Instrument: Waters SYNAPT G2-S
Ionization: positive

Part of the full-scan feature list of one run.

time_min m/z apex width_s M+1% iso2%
9.94 428.7941 1.1e4 16 - -
9.94 844.6050 1.1e4 16 - -
9.94 748.6247 9.7e3 25 - -
9.94 414.7614 9.5e3 21 - -
9.94 468.7292 9.5e3 26 - -
9.94 512.7377 9.1e3 16 - -
9.94 316.7853 8.9e3 34 - -
9.94 764.6573 8.6e3 16 - -
9.94 808.6638 8.2e3 12 - -
9.94 722.7239 7.5e3 12 - -
9.94 648.6508 7.5e3 16 - -
9.94 664.6822 7.3e3 16 - -
10.03 370.7528 1.4e4 34 - -
10.03 452.6979 1.2e4 38 - -
10.03 550.6741 9.1e3 26 - -
10.09 333.0854 2.2e4 12 - -
10.23 304.1752 5.9e5 12 - -
10.31 236.0796 9.9e4 16 - -
10.31 168.0768 2.1e4 12 - -
10.37 385.1278 1.9e5 12 16 -
10.37 222.9882 1.8e5 21 - -
10.37 423.0834 8.8e4 12 18 -
10.37 136.0619 6.9e4 17 7 -
10.37 130.0500 6.6e4 17 6 -
10.37 250.0741 4.7e4 12 - -
10.37 461.0390 4.4e4 12 - -
10.37 134.0271 3.7e4 12 - -
10.37 422.1043 3.1e4 17 9 -
10.44 588.1885 2.6e5 16 24 12
10.44 334.1855 1.7e5 21 - -
10.44 276.1443 2.9e4 12 - -
10.44 360.2053 2.3e4 16 - -
10.44 459.1466 2.1e4 12 - -
10.44 435.1140 1.3e4 17 - -
10.44 229.1545 1.0e4 16 - -
10.44 189.0872 1.0e4 12 - -
10.52 328.0902 1.9e5 14 - -
10.52 347.0844 7.3e4 14 - -
10.52 273.1075 4.7e4 14 - -
10.52 291.1184 3.2e4 14 - -
10.52 385.0402 2.5e4 17 - -
10.52 309.1287 2.4e4 14 - -
10.52 225.0868 2.1e4 17 - -
10.52 147.0765 1.6e4 14 - -
10.52 264.9985 1.6e4 12 - -
10.52 208.0605 1.5e4 17 - -
10.58 146.1177 1.6e5 12 - -
10.58 332.1699 1.1e5 14 - -
10.58 110.0714 4.9e4 22 - -
10.58 156.0769 2.6e4 22 8 -
10.58 350.0834 2.6e4 22 - -
10.66 290.1595 3.2e5 12 11 -
10.66 369.2486 2.1e4 33 23 -
10.66 288.1439 2.0e4 12 - -
10.66 836.4060 1.1e4 33 - -
10.72 262.1284 8.3e4 12 - -
10.72 526.0377 6.6e4 14 - -
10.72 270.0637 4.1e4 14 - -
10.72 252.0535 2.2e4 14 - -
10.72 288.0743 1.6e4 14 - -
10.72 126.0222 1.1e4 14 - -
10.72 758.2195 9.5e3 33 - -
10.81 160.1333 7.6e5 12 7 -
10.81 276.1440 4.8e5 12 11 -
10.81 334.1855 1.1e5 12 - -
10.81 101.0598 7.7e4 12 - -
10.81 288.2278 9.9e3 12 - -
10.81 294.0732 7.3e3 12 - -
10.87 348.0699 4.8e5 17 10 -
10.87 296.0657 4.0e5 17 7 6
10.87 560.0771 1.5e5 12 - -
10.87 136.0620 9.8e4 17 - -
10.87 236.9924 6.5e4 17 - -
10.87 598.0326 5.5e4 12 - -
10.87 678.0993 1.3e4 12 - -
10.87 542.0665 1.3e4 17 - -
10.87 376.1959 7.6e3 21 - -
10.93 258.1104 4.6e6 16 8 1
10.93 104.1073 2.5e6 16 4 -
10.93 184.0735 2.9e5 16 - -
10.93 442.9644 1.3e5 25 - -
10.93 125.0000 4.4e4 12 - -
10.93 240.0994 2.7e4 12 - -
10.93 524.0557 1.7e4 16 - -
10.93 444.9638 1.1e4 12 - -
10.93 428.0355 9.8e3 30 - -
11.01 381.0787 8.2e5 17 11 8
11.01 306.1542 6.6e5 14 12 -
11.01 365.1047 2.0e5 17 12 -
11.01 324.1283 7.8e4 17 11 -
11.01 162.0761 4.9e4 17 - -
11.01 145.0497 3.8e4 17 - -
11.01 342.1387 3.6e4 17 - -
11.01 144.0655 2.2e4 17 - -
11.01 127.0389 1.8e4 17 - -
11.01 364.1204 1.7e4 14 - -
11.01 325.1126 1.6e4 17 - -
11.01 347.1552 9.2e3 33 - -
11.01 231.0974 8.8e3 22 - -
11.07 380.0941 8.6e4 17 - -
